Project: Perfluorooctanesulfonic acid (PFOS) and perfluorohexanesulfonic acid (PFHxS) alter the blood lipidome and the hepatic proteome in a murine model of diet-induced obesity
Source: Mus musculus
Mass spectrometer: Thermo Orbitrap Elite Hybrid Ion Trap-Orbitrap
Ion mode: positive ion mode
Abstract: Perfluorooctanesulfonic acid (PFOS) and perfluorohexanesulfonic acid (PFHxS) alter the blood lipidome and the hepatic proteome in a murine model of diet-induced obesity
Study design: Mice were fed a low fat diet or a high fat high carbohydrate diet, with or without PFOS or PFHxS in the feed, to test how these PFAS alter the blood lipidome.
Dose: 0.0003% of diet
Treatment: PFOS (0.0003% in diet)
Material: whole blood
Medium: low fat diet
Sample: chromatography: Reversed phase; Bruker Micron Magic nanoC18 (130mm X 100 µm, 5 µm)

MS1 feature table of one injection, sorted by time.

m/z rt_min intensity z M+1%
624.352 32.48 2.7e3 2 60
661.909 32.48 2.2e3 - -
635.374 32.53 7.0e3 2 73
643.888 32.53 5.5e3 2 67
621.874 32.53 5.0e3 2 55
763.408 32.53 4.0e3 1 36
663.884 32.53 3.7e3 2 76
674.431 32.53 2.3e3 - -
633.338 32.53 1.5e3 - -
611.325 32.53 1.5e3 - -
403.245 32.53 1.2e3 - -
768.949 32.53 1.2e3 - -
441.210 32.59 1.9e4 1 21
657.387 32.59 8.1e3 2 63
685.897 32.59 4.1e3 2 63
646.365 32.59 3.0e3 - -
668.379 32.59 2.9e3 - -
723.414 32.59 2.5e3 - -
710.387 32.59 2.1e3 2 80
411.199 32.59 2.0e3 - -
732.902 32.59 1.5e3 - -
630.898 32.59 1.4e3 - -
590.368 32.59 1.3e3 - -
665.901 32.63 7.7e3 2 60
683.922 32.63 2.2e3 2 60
652.875 32.63 1.6e3 - -
802.478 32.67 4.0e3 1 39
712.404 32.67 2.3e3 - -
677.364 32.67 2.2e3 - -
656.385 32.67 1.9e3 - -
681.398 32.67 1.6e3 - -
767.440 32.67 1.5e3 - -
503.282 32.67 1.2e3 - -
566.309 32.72 4.1e3 - -
707.910 32.72 3.7e3 2 72
690.391 32.72 3.7e3 2 52
668.880 32.72 2.5e3 - -
718.457 32.72 2.1e3 - -
807.435 32.72 2.1e3 - -
415.212 32.72 2.0e3 - -
593.377 32.72 1.3e3 - -
652.145 32.72 1.1e3 - -
679.400 32.79 8.6e3 2 62
687.913 32.79 6.6e3 2 61
709.926 32.79 6.0e3 2 52
727.446 32.79 3.1e3 2 61
705.935 32.79 2.7e3 - -
729.922 32.79 2.4e3 2 80
632.357 32.79 1.8e3 - -
736.447 32.79 1.6e3 - -
401.217 32.87 7.4e3 - -
701.413 32.87 6.9e3 2 61
655.884 32.87 4.8e3 - -
731.939 32.87 3.8e3 2 55
453.209 32.87 3.5e3 - -
749.459 32.87 2.2e3 2 88
846.505 32.87 2.1e3 - -
734.417 32.87 2.1e3 - -
644.360 32.87 2.0e3 - -
753.953 32.87 1.8e3 - -
413.217 32.87 1.3e3 - -
353.230 32.94 8.3e3 - -
723.426 32.94 3.7e3 2 79
745.439 32.94 2.8e3 - -
699.910 32.94 2.8e3 - -
751.935 32.94 2.2e3 - -
666.373 32.94 2.2e3 - -
547.332 32.94 2.1e3 - -
483.353 32.99 4.2e4 1 21
677.897 32.99 3.9e3 - -
543.117 32.99 3.3e3 - -
779.468 32.99 2.4e3 2 62
644.397 32.99 2.3e3 - -
685.910 32.99 2.2e3 - -
562.690 32.99 2.1e3 - -
740.447 32.99 2.0e3 - -
591.358 32.99 1.8e3 - -
664.398 32.99 1.8e3 - -
543.301 32.99 1.6e3 - -
669.421 32.99 1.5e3 - -
622.899 33.03 7.7e3 - -
440.087 33.03 5.0e3 - -
637.402 33.03 3.3e3 - -
721.421 33.03 3.1e3 - -
757.957 33.03 2.6e3 2 66
633.870 33.03 2.5e3 - -
653.412 33.03 2.3e3 - -
707.923 33.03 2.2e3 2 83
688.386 33.03 2.1e3 2 77
720.408 33.03 1.9e3 - -
812.504 33.03 1.9e3 2 75
676.383 33.03 1.9e3 - -
572.855 33.03 1.9e3 - -
648.394 33.03 1.9e3 - -
622.347 33.03 1.7e3 - -
743.434 33.03 1.7e3 - -
674.888 33.03 1.4e3 - -
469.099 33.11 1.2e4 - -
733.466 33.11 7.4e3 - -
768.979 33.11 4.9e3 - -
747.468 33.11 3.3e3 - -
387.238 33.11 3.1e3 - -
790.490 33.11 2.9e3 2 102
726.946 33.11 2.6e3 - -
674.923 33.11 2.0e3 - -
703.943 33.11 1.8e3 - -
519.961 33.11 1.5e3 3 96
427.230 33.13 7.8e3 - -
711.954 33.13 4.0e3 - -
710.399 33.13 2.3e3 2 64
369.227 33.13 2.0e3 - -
780.457 33.13 2.0e3 - -
600.371 33.13 1.5e3 - -
667.928 33.15 4.8e3 - -
725.454 33.15 4.3e3 2 45
542.340 33.15 2.9e3 - -
755.981 33.15 2.6e3 - -
556.861 33.15 2.6e3 - -
544.405 33.15 2.2e3 - -
449.149 33.15 2.0e3 - -
721.923 33.15 2.0e3 - -
686.410 33.15 1.8e3 - -
577.032 33.15 1.7e3 - -
681.931 33.15 1.7e3 - -
666.874 33.15 1.6e3 - -
715.925 33.15 1.6e3 - -
688.938 33.19 1.3e4 2 65
755.479 33.19 5.8e3 - -
777.492 33.19 3.6e3 - -
578.873 33.19 3.5e3 - -
769.479 33.19 2.2e3 - -
681.397 33.19 1.9e3 - -
630.897 33.19 1.8e3 - -
549.333 33.19 1.7e3 - -
521.118 33.19 1.5e3 - -
869.493 33.19 1.5e3 - -
698.455 33.19 1.4e3 - -
427.267 33.23 6.3e3 - -
549.361 33.23 5.1e3 - -
703.442 33.23 4.7e3 - -
735.944 33.23 3.9e3 - -
471.130 33.23 3.3e3 - -
399.199 33.23 3.0e3 - -
688.423 33.23 2.5e3 - -
696.936 33.23 2.3e3 2 92
510.983 33.23 1.9e3 - -
718.936 33.23 1.9e3 - -
437.214 33.23 1.7e3 - -
634.893 33.23 1.7e3 - -
503.264 33.23 1.5e3 - -
1089.624 33.23 1.5e3 - -
385.183 33.23 1.5e3 - -
666.925 33.27 1.3e4 2 70
710.951 33.27 1.2e4 2 77
393.085 33.27 5.7e3 - -
603.364 33.27 3.3e3 2 73
548.349 33.27 3.1e3 - -
518.330 33.27 2.7e3 - -
570.862 33.27 2.6e3 - -
799.004 33.27 2.5e3 - -
623.903 33.27 2.4e3 - -
540.333 33.27 2.3e3 - -
692.420 33.27 2.1e3 - -
652.911 33.27 2.0e3 - -
590.367 33.27 1.9e3 - -
622.384 33.27 1.9e3 - -
619.359 33.27 1.8e3 - -
534.657 33.27 1.8e3 - -
577.366 33.27 1.7e3 - -
538.681 33.27 1.6e3 - -
807.455 33.27 1.5e3 - -
479.262 33.27 1.4e3 - -
644.912 33.32 1.1e4 2 66
732.964 33.32 1.0e4 - -
754.977 33.32 6.6e3 - -
600.886 33.32 5.4e3 2 68
653.426 33.32 5.2e3 - -
681.428 33.32 4.8e3 - -
776.990 33.32 4.4e3 - -
659.415 33.32 4.2e3 - -
514.358 33.32 3.0e3 - -
666.410 33.32 2.6e3 - -
670.407 33.32 2.4e3 - -
593.388 33.32 2.4e3 - -
641.372 33.32 2.4e3 - -
652.363 33.32 2.0e3 - -
555.008 33.32 1.8e3 - -
367.992 33.32 1.8e3 - -
465.127 33.37 1.9e3 - -
519.982 33.37 1.8e3 - -
626.380 33.37 1.8e3 - -
389.233 33.37 1.6e3 - -
647.408 33.37 1.4e3 - -
357.072 33.40 1.2e4 - -
519.313 33.40 1.1e4 1 41
691.918 33.40 4.9e3 - -
470.098 33.40 2.6e3 - -
548.015 33.40 2.5e3 - -
542.675 33.40 1.5e3 - -
527.330 33.44 4.0e3 3 90
